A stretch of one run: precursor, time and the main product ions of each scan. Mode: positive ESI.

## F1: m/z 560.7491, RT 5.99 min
543.3262 39
542.3226 113
400.3252 48
399.3071 253
398.3007 999
381.3234 34
380.2980 96
366.3397 44

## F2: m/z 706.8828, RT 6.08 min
688.4112 37
687.1781 20
562.3083 86
561.3517 391
560.3674 999
400.3545 20
399.3270 74
398.3216 364
381.3934 73
380.3545 113

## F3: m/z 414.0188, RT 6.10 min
412.2856 494
398.1391 42
397.2961 336
396.2790 999
395.2396 35
394.3112 49
382.3937 57
382.0167 48
380.9864 91
150.1469 35

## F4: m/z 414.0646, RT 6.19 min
412.2821 104
398.3426 94
397.2466 359
396.2782 999
394.2121 97
382.2700 72
372.7721 60
269.2214 72
251.1475 84
157.1025 73

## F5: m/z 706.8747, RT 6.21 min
704.3452 38
690.0825 36
688.3137 47
562.3298 52
561.3627 293
560.3469 999
559.4420 30
399.4077 136
398.3248 422
380.3040 57

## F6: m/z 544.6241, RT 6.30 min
526.2904 63
526.0572 59
482.4623 45
399.3078 260
398.2996 999
382.3502 57
381.3490 51
380.3226 262
367.2761 42
366.3139 89

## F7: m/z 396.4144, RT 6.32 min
381.2731 501
380.2444 789
379.2657 271
378.2820 366
366.2351 213
326.2495 237
325.2779 999
162.1228 376
159.1344 269
157.1030 435

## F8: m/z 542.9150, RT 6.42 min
442.3282 39
441.3026 274
440.3351 999
381.3770 49
380.3435 143
366.3470 28

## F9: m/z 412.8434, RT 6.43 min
396.3681 999
395.1161 299
394.1978 177
393.2680 207
377.2490 84
375.2350 81
315.1569 75
313.1489 90
307.1581 81
126.1611 124

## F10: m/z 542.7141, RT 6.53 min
526.2301 28
524.2265 39
442.3435 52
441.3497 374
440.3373 999
439.3524 24
398.3310 66
381.2496 70
380.3279 153
366.2952 36

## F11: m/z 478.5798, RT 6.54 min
461.1681 27
460.3151 64
399.3109 163
398.3356 584
382.2982 56
381.3293 250
380.3151 999

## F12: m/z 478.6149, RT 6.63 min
462.2559 33
461.2202 84
460.2055 210
459.2565 22
399.3248 168
398.3234 456
382.2760 25
381.3257 247
380.3324 999

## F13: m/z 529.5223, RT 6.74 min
513.3574 48
512.2646 290
511.2084 73
510.2355 94
494.3209 113
443.2234 40
442.2032 248
441.2168 999
398.3621 60
285.1332 55

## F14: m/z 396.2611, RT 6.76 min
380.2912 152
325.2960 251
171.1042 327
166.1684 999
164.1523 552
162.1346 215
157.1405 351
152.1818 398
150.1337 316
143.1156 153

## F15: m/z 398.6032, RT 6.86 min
369.2406 237
327.2263 620
253.1416 999
228.1782 202
223.0845 424
220.2718 326
209.1157 244
197.0706 326
159.1478 212
145.1469 261

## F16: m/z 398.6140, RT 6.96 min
396.2724 447
383.3097 486
382.2645 362
380.9950 329
327.2756 999
253.1796 698
197.1272 278
159.1368 235
157.0841 683
155.0807 212

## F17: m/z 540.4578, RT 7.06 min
524.1318 41
523.1195 34
521.0280 34
442.3808 34
441.3568 284
440.3616 999
398.3087 29
381.3039 100
380.3493 144
366.2729 28

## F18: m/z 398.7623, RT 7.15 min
383.2097 903
382.2993 823
381.0717 999
328.2767 725
327.3029 890
255.1840 941
199.1418 758
185.1664 878
161.1749 677
157.1430 863

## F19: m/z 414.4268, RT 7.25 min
412.3590 181
397.2890 323
396.3063 911
383.3397 216
382.2879 678
205.1823 94
204.1818 784
191.1175 79
151.1427 100
150.1229 999

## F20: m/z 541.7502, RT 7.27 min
524.1964 79
522.1330 35
497.3803 87
496.3595 381
495.3470 999
478.2050 38
441.2078 51
440.3095 72
397.2811 89
396.3091 381

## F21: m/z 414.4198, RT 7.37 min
412.2945 336
398.2370 113
397.3077 415
396.3044 999
395.1599 308
383.3033 177
382.2522 662
205.1575 115
204.1670 897
150.1444 919

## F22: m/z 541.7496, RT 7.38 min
525.0494 246
524.2169 259
523.2098 364
522.0276 286
496.4203 504
495.3485 999
455.1071 762
441.2560 481
440.3472 631
396.2936 405

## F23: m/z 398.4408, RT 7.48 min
396.3512 503
381.2291 581
380.0503 369
379.1422 999
378.3189 484
253.1812 534
227.0465 290
157.0892 366
152.1935 289
145.0926 331

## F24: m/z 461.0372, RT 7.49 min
443.2917 643
442.2599 163
441.2613 547
425.3163 252
423.2495 169
359.1917 144
338.1747 147
337.1659 999
319.1318 191
301.1409 187

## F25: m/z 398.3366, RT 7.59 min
396.2970 999
383.2931 368
380.2123 321
379.2588 805
378.2336 330
327.2263 436
285.0896 274
271.1276 533
253.1490 476
165.1014 276

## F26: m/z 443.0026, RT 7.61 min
426.2425 158
425.3057 705
424.2615 533
423.2594 999
407.2445 675
405.2978 313
396.3055 139
387.2632 160
355.2685 121
337.1353 114

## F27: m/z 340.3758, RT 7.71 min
323.1218 256
322.1561 556
310.1602 268
305.1245 354
295.1318 271
279.1892 366
251.1396 347
211.1223 999
199.1385 232
130.0849 283

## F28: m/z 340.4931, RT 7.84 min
322.1572 809
311.1288 332
310.1663 689
305.0762 378
292.1526 859
281.1053 365
279.1794 418
251.1642 433
211.1416 999
130.0739 372

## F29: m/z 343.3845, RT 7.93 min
326.2406 52
325.1231 81
324.1329 64
307.0867 47
301.0052 77
298.0489 155
296.0392 63
241.2194 113
240.2272 999
223.1792 43

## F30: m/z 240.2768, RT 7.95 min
221.0876 999
203.0429 286
193.1221 699
189.8668 218
184.9594 227
175.0780 225
170.1386 217
148.9911 184
123.0171 164
111.0727 236

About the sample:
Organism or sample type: Fungi
Mass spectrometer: amaZon X
Preparation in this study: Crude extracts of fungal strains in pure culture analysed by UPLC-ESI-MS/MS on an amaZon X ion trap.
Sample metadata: material: crude extract of pure fungal culture; setting: root endosphere isolate; method: UPLC-ESI-MS/MS, amaZon X
Title: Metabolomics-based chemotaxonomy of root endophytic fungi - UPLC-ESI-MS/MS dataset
